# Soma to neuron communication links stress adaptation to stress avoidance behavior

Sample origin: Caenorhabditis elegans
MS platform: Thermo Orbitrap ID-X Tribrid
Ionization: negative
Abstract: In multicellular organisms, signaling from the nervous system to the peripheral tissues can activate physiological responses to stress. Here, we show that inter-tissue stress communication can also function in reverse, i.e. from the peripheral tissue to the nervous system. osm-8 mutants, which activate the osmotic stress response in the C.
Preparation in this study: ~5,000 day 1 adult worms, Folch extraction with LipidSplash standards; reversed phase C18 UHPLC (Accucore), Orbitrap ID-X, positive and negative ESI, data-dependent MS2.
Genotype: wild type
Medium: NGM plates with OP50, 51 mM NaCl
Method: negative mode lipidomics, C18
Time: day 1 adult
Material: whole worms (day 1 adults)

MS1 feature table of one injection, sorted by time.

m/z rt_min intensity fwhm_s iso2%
673.5042 14.39 8.7e5 9 -
699.5199 14.44 1.1e7 9 13
780.5536 14.44 1.7e6 9 -
724.5278 14.49 2.3e6 8 13
870.6213 14.49 7.8e5 9 17
712.5278 14.51 2.0e6 11 -
742.5384 14.54 1.7e7 8 11
704.5227 14.56 3.5e6 9 10
758.5691 14.56 8.9e5 9 11
557.4782 14.59 3.6e6 6 8
685.5980 14.59 5.0e5 8 -
730.5386 14.61 2.2e7 8 11
786.5642 14.61 6.9e6 8 13
865.6635 14.61 2.0e6 9 15
820.6062 14.64 5.2e5 9 -
687.5197 14.69 5.7e5 8 -
750.5431 14.72 7.6e6 8 11
858.6216 14.74 1.8e7 11 15
381.3733 14.74 1.8e6 8 4
605.4783 14.74 5.2e5 9 -
832.6062 14.77 1.5e6 11 18
610.5410 14.77 1.1e6 8 13
780.5537 14.77 6.2e5 8 10
725.5353 14.77 5.0e5 12 -
699.5774 14.87 3.6e6 8 12
762.5432 14.89 2.7e6 8 12
714.5433 14.89 2.5e6 11 11
713.5567 14.92 2.5e6 8 43
730.5384 14.97 9.5e6 11 11
845.6708 14.97 3.3e6 6 17
792.5536 14.97 2.8e6 8 14
788.5798 14.97 2.1e6 8 13
595.5415 14.97 1.5e6 9 8
776.5796 14.97 5.6e5 8 -
726.5435 15.02 4.7e6 8 12
738.5434 15.02 8.3e5 20 10
675.5195 15.02 8.1e5 11 -
768.5536 15.05 5.5e6 8 12
817.6427 15.07 3.4e6 9 15
687.5196 15.07 2.5e6 8 12
752.5586 15.07 2.4e6 8 11
784.5849 15.07 1.3e6 8 15
884.6369 15.10 1.3e6 9 14
713.5929 15.10 8.0e5 8 -
700.5278 15.12 1.8e6 8 -
850.6668 15.15 6.0e5 18 -
750.5431 15.20 9.3e6 8 -
718.5384 15.20 3.2e6 8 11
715.6086 15.22 1.1e7 8 12
740.5591 15.22 4.7e6 9 12
718.5827 15.22 1.1e6 8 13
701.5349 15.27 1.7e6 11 -
764.5587 15.27 5.7e5 11 -
756.5538 15.30 2.5e7 8 13
847.6529 15.30 2.0e7 11 14
571.4938 15.30 4.5e6 8 9
728.5592 15.30 4.1e6 9 8
730.5385 15.32 1.4e7 8 11
830.6352 15.32 2.9e6 8 15
846.6214 15.35 4.1e6 11 13
700.5279 15.35 8.7e5 8 -
713.5356 15.37 6.0e5 9 -
687.5198 15.40 2.1e6 8 -
702.5434 15.43 2.8e6 9 10
395.3889 15.45 1.8e6 6 -
715.5750 15.45 9.5e5 8 12
800.5795 15.45 7.6e5 8 -
726.5435 15.48 3.8e7 8 11
663.5199 15.48 1.2e6 8 11
1454.0950 15.48 9.7e5 6 55
808.5461 15.48 9.0e5 9 -
768.5536 15.48 5.7e5 8 -
718.5383 15.50 1.3e6 8 11
862.6608 15.53 1.9e6 8 15
752.5585 15.53 1.9e6 8 -
555.5353 15.53 6.2e5 6 -
688.5277 15.55 4.2e6 8 10
879.6791 15.55 7.9e5 8 18
782.5693 15.60 1.2e6 9 14
872.6371 15.63 1.7e6 11 16
702.5426 15.63 1.3e6 9 -
764.5588 15.63 8.6e5 9 -
523.5090 15.63 6.2e5 8 -
745.5857 15.65 1.9e6 8 13
794.5693 15.65 1.2e6 8 13
766.5750 15.65 6.4e5 9 12
701.5355 15.68 1.1e6 8 -
754.5749 15.68 5.3e5 12 -
571.4940 15.70 7.6e5 6 -
713.5355 15.73 6.2e6 8 -
770.5692 15.75 2.6e6 8 13
485.4570 15.75 1.3e6 8 -
1458.1262 15.75 9.6e5 8 -
810.5618 15.75 7.8e5 8 16
741.3192 15.75 6.6e5 6 -
738.3448 15.75 5.9e5 8 -
728.5593 15.78 3.1e7 8 11
395.3889 15.78 5.7e6 8 4
654.5672 15.81 4.3e6 9 9
594.5461 15.81 1.6e6 9 7
806.5690 15.81 8.4e5 8 -
1474.1207 15.81 7.2e5 6 46
718.5382 15.81 5.8e5 8 -
744.5540 15.83 2.6e7 9 11
740.5590 15.83 2.1e6 9 13
690.5433 15.83 1.9e6 8 9
657.5422 15.83 7.6e5 9 -
1490.1150 15.83 5.7e5 6 39
714.5434 15.86 1.2e7 8 -
699.5408 15.86 1.5e6 9 14
834.6214 15.86 8.5e5 8 13
861.6687 15.86 7.1e5 8 -
752.5586 15.88 1.5e7 8 13
782.5693 15.88 7.0e5 8 15
872.6367 15.91 3.7e6 8 16
689.5354 15.91 5.8e5 12 -
831.6585 15.96 1.9e7 9 14
686.5931 15.96 3.7e6 8 11
626.5720 15.96 1.9e6 8 10
677.5353 15.98 1.7e6 8 12
913.6609 15.98 6.4e5 9 -
764.5587 16.01 8.6e5 8 -
695.5821 16.01 5.8e5 6 -
742.5749 16.06 2.0e6 6 11
680.5828 16.06 6.6e5 6 -
713.6293 16.08 2.1e6 6 -
844.6504 16.11 2.6e7 6 16
727.6085 16.11 1.6e7 6 13
716.5597 16.11 7.0e6 9 11
784.6288 16.11 3.9e6 6 13
847.6247 16.11 2.2e6 6 20
730.5829 16.11 1.3e6 6 -
820.6062 16.11 9.3e5 8 31
926.6532 16.11 5.6e5 9 23
861.6683 16.14 6.0e6 9 16
714.5434 16.16 1.1e7 8 -
754.5743 16.16 4.3e6 8 12
727.5517 16.16 5.3e5 8 -
701.5354 16.21 2.2e7 6 12
704.5101 16.21 6.0e5 8 -
729.5906 16.24 4.3e6 8 10
770.5692 16.26 4.9e6 12 13
740.5589 16.26 3.8e6 15 -
713.6291 16.26 3.1e6 6 12
699.5409 16.26 1.1e6 8 -
732.5538 16.29 2.2e6 8 11
876.6764 16.29 7.1e5 8 -
893.6946 16.31 2.9e6 8 15
651.5199 16.31 1.7e6 14 11
646.5638 16.34 1.2e6 8 10
886.6525 16.34 7.8e5 12 15
742.5748 16.36 2.3e7 6 11
409.4046 16.36 2.3e7 6 4
715.5508 16.36 9.6e5 8 -
824.5773 16.36 6.8e5 9 14
704.5544 16.36 6.2e5 9 -
1486.1573 16.36 5.2e5 6 44
860.6369 16.39 1.8e6 8 17
832.6422 16.39 9.4e5 9 16
808.5846 16.39 5.1e5 8 -
1460.1423 16.39 4.9e5 6 -
716.5591 16.41 1.5e7 8 11
798.5619 16.41 5.7e5 8 14
754.5744 16.52 3.6e6 6 13
638.5723 16.52 2.3e6 8 -
741.5876 16.52 2.0e6 6 -
833.6735 16.52 1.2e6 8 19
820.5848 16.52 1.2e6 6 -
758.5691 16.54 2.7e6 11 12
668.5828 16.57 4.4e7 8 9
608.5617 16.57 1.4e7 8 9
671.5572 16.57 1.0e7 8 9
644.5384 16.57 2.3e6 6 23
768.5436 16.57 1.6e6 8 13
722.5540 16.57 8.3e5 8 -
728.5250 16.57 7.9e5 8 -
728.5590 16.59 1.2e8 8 11
1458.1259 16.59 5.8e6 6 47
1338.1278 16.59 3.6e6 8 42
875.6839 16.59 1.9e6 11 -
796.5842 16.59 6.3e5 8 17
768.5908 16.59 5.6e5 8 -
810.5617 16.62 1.2e6 12 -
766.5743 16.62 9.2e5 8 -
409.4044 16.64 6.7e5 8 -
703.5831 16.67 4.4e6 8 11
800.5699 16.67 1.4e6 8 17
1370.1539 16.67 1.1e6 6 46
700.6089 16.69 2.6e7 8 11
640.5878 16.69 1.1e7 8 10
845.6736 16.69 4.4e6 6 14
817.5586 16.69 1.7e6 9 13
676.5643 16.69 1.4e6 8 31
715.5507 16.69 9.5e5 6 -
762.6239 16.69 8.1e5 6 -
782.6118 16.69 5.6e5 8 -
786.6452 16.69 5.2e5 6 -
756.5899 16.72 2.5e6 6 -
665.5355 16.72 2.3e6 12 11
623.5726 16.72 2.3e6 6 11
784.5848 16.72 1.0e6 8 -
758.5692 16.77 6.2e6 8 11
744.5903 16.77 1.1e6 8 -
754.5744 16.80 4.3e6 8 -
858.6660 16.80 4.0e6 6 16
798.6437 16.80 5.8e5 8 -
730.5748 16.82 7.0e7 9 11
1462.1573 16.82 2.5e6 8 53
668.5829 16.82 1.2e6 8 -
875.6840 16.85 8.1e6 9 15
529.4620 16.85 1.3e6 8 -
812.5773 16.85 8.9e5 11 14
784.5849 16.90 2.4e6 8 13
551.5403 16.90 5.0e5 6 -
599.5252 16.92 2.6e6 6 9
715.5511 16.92 1.2e6 8 -
743.6062 16.92 7.8e5 6 11
890.6922 16.95 3.5e6 6 16
691.5510 16.95 1.1e6 8 16
830.6708 16.95 8.2e5 6 -
716.5589 16.97 2.8e6 8 11
756.5901 17.00 5.9e6 8 12
682.5983 17.00 1.8e6 8 11
907.7106 17.00 1.1e6 9 15
685.5728 17.00 5.3e5 8 -
822.6006 17.00 5.1e5 6 -
622.5771 17.00 4.9e5 8 -
679.5510 17.02 2.1e6 11 12
640.5881 17.05 9.2e5 8 -
773.6165 17.05 6.2e5 6 -
703.5509 17.10 1.0e6 8 -
859.6895 17.10 8.3e5 8 -
653.5356 17.10 8.3e5 11 11
714.6245 17.10 5.5e5 6 -
772.5848 17.15 6.4e6 6 13
766.3756 17.15 1.7e6 6 -
769.3502 17.15 1.3e6 6 -
685.5418 17.15 1.3e6 8 -
742.5745 17.18 1.5e7 8 11
652.5880 17.18 1.4e7 8 10
872.6814 17.18 2.2e6 6 -
718.5746 17.18 1.9e6 8 9
655.5624 17.18 1.1e6 6 -
824.5773 17.18 4.9e5 11 -
622.5774 17.20 4.0e7 8 9
658.5540 17.20 2.4e6 11 29
1366.1592 17.20 2.0e6 6 51
736.5697 17.20 1.2e6 9 14
668.5828 17.20 1.1e6 8 -
682.5682 17.20 7.1e5 8 -
682.5983 17.23 1.4e8 8 10
685.5726 17.23 1.3e7 8 9
1306.1830 17.23 5.1e6 6 47
782.5593 17.23 4.1e6 8 15
723.6132 17.23 2.9e6 6 15
764.6010 17.23 2.2e6 9 14
744.6139 17.23 1.9e6 9 16
1246.1618 17.23 1.6e6 6 47
889.6999 17.23 1.3e6 9 -
768.6344 17.23 8.4e5 9 -
772.5370 17.23 6.3e5 6 -
727.5719 17.25 2.4e6 11 11
717.5667 17.25 5.1e5 8 -
859.6894 17.30 2.7e6 8 18
739.6449 17.30 9.8e5 6 -
714.6245 17.33 7.0e6 8 12
654.6035 17.33 2.7e6 6 11
717.5989 17.33 1.2e6 6 14
741.6609 17.33 1.1e6 6 19
755.6396 17.35 7.2e6 6 14
423.4202 17.35 1.2e6 8 -
527.4464 17.35 1.2e6 8 -
753.6237 17.35 1.1e6 6 -
768.5911 17.35 5.1e5 8 -
758.6141 17.35 5.0e5 8 -
872.6818 17.38 1.9e7 6 18
812.6601 17.38 2.5e6 6 16
772.5849 17.38 2.5e6 8 12
875.6562 17.38 1.8e6 6 -
954.6845 17.38 8.6e5 8 19
848.6373 17.38 7.7e5 8 31
744.5908 17.41 9.1e6 8 12
742.5748 17.41 5.1e6 6 -
652.5880 17.41 9.8e5 6 -
667.5512 17.41 8.3e5 11 13
889.6997 17.43 2.9e6 8 16
798.6005 17.48 2.7e6 8 15
904.7079 17.51 1.4e6 6 18
727.5721 17.56 2.4e6 8 15
921.7262 17.56 1.0e6 9 20
770.6056 17.56 6.9e5 9 14
666.6037 17.56 5.8e5 8 -
744.5903 17.58 5.9e6 8 13
696.6139 17.58 5.9e6 6 11
679.5510 17.58 1.6e6 11 10
636.5927 17.58 1.5e6 6 -
699.5884 17.58 1.3e6 6 -
826.5930 17.61 5.5e5 8 -
654.6036 17.63 4.4e6 8 10
657.5781 17.63 6.3e5 8 -
728.6402 17.66 2.4e6 8 -
786.6006 17.69 3.2e6 8 14
756.5900 17.71 3.2e6 8 13
684.6141 17.71 2.1e6 6 10
886.6974 17.71 1.8e6 6 20
824.6161 17.74 5.0e5 8 -
666.6038 17.76 6.7e7 8 10
669.5781 17.76 6.6e6 8 9
766.5647 17.76 2.4e6 8 14
606.5819 17.76 1.7e6 8 -
728.6192 17.76 1.3e6 8 10
642.5593 17.76 1.3e6 8 30
748.6061 17.76 8.0e5 8 -
720.5749 17.76 6.1e5 8 -
696.6140 17.79 4.9e7 6 11
636.5929 17.79 1.2e7 6 10
699.5883 17.79 6.3e6 6 10
437.4359 17.79 2.4e6 6 -
796.5751 17.79 2.2e6 6 16
778.6165 17.79 1.6e6 6 -
672.5697 17.79 1.4e6 6 31
1274.1931 17.79 1.2e6 6 -
758.6289 17.79 1.1e6 6 14
1304.2037 17.79 9.6e5 6 54
652.5880 17.79 7.6e5 8 -
1334.2140 17.79 7.1e5 6 -
750.5854 17.79 6.8e5 6 -
682.5983 17.79 5.3e5 8 -
693.5666 17.81 2.6e6 11 11
728.6403 17.86 2.6e7 8 13
668.6194 17.86 9.3e6 6 12
828.6012 17.86 1.8e6 8 -
704.5956 17.86 1.3e6 8 30
810.6429 17.86 1.2e6 6 -
782.6114 17.86 6.7e5 8 13
731.6145 17.89 4.5e6 8 14
886.6973 17.89 4.1e6 8 19
786.6005 17.89 3.1e6 8 12
790.6553 17.89 8.9e5 8 -
873.7049 17.89 5.9e5 9 14
826.6755 17.89 5.2e5 8 -
758.6059 17.91 1.9e6 8 13
903.7155 17.96 2.0e6 8 19
918.7237 18.02 1.5e6 6 19
710.6298 18.09 3.1e7 8 12
650.6086 18.09 7.5e6 8 9
713.6041 18.09 4.3e6 8 11
680.6191 18.09 2.7e6 8 -
686.5851 18.09 1.3e6 8 30
810.5907 18.09 1.2e6 8 -
792.6324 18.09 9.4e5 8 -
772.6448 18.09 6.7e5 8 -
627.5563 18.14 2.0e6 6 10
668.6194 18.17 2.7e7 6 11
800.6162 18.17 3.1e6 8 15
742.6558 18.17 2.9e6 6 -
671.5938 18.17 1.9e6 6 10
681.5666 18.17 1.2e6 9 11
768.5802 18.17 6.5e5 6 -
663.5564 18.17 4.9e5 6 -
736.6453 18.17 4.9e5 8 -
751.6444 18.19 8.3e5 6 -
794.4069 18.22 3.0e6 6 -
797.3817 18.22 1.2e6 6 -
698.6299 18.22 8.7e5 6 -
680.6191 18.27 1.4e7 8 -
686.5851 18.27 2.6e6 8 27
755.6032 18.27 1.6e6 14 12
710.5888 18.27 1.2e6 8 -
696.6142 18.27 1.0e6 8 -
726.6237 18.27 6.4e5 8 -
710.6297 18.29 1.4e8 8 12
650.6087 18.29 3.2e7 8 11
713.6040 18.29 1.4e7 8 12
810.5905 18.29 3.9e6 6 16
1362.2457 18.29 3.7e6 6 54
792.6323 18.29 3.3e6 8 14
772.6448 18.29 2.1e6 8 18
764.6008 18.29 1.4e6 8 12
1302.2246 18.29 1.2e6 6 43
683.5933 18.29 9.8e5 8 18
796.6665 18.29 7.8e5 6 -
800.5680 18.29 6.4e5 6 -
1332.2354 18.29 5.7e5 6 37
783.6709 18.32 1.5e6 9 19
781.6555 18.32 8.9e5 5 -
742.6559 18.37 8.5e6 8 14
682.6347 18.37 3.0e6 6 11
900.7130 18.37 2.3e6 6 18
745.6304 18.37 1.7e6 6 12
718.6112 18.37 6.0e5 6 27
842.6168 18.37 5.5e5 6 -
771.4778 18.52 5.4e5 11 -
755.6032 18.55 2.3e6 6 7
451.4516 18.55 1.4e6 6 -
724.6455 18.57 2.2e7 6 12
694.6348 18.57 6.5e6 6 -
664.6241 18.57 4.7e6 8 11
727.6197 18.57 2.6e6 6 -
795.6283 18.57 1.0e6 6 -
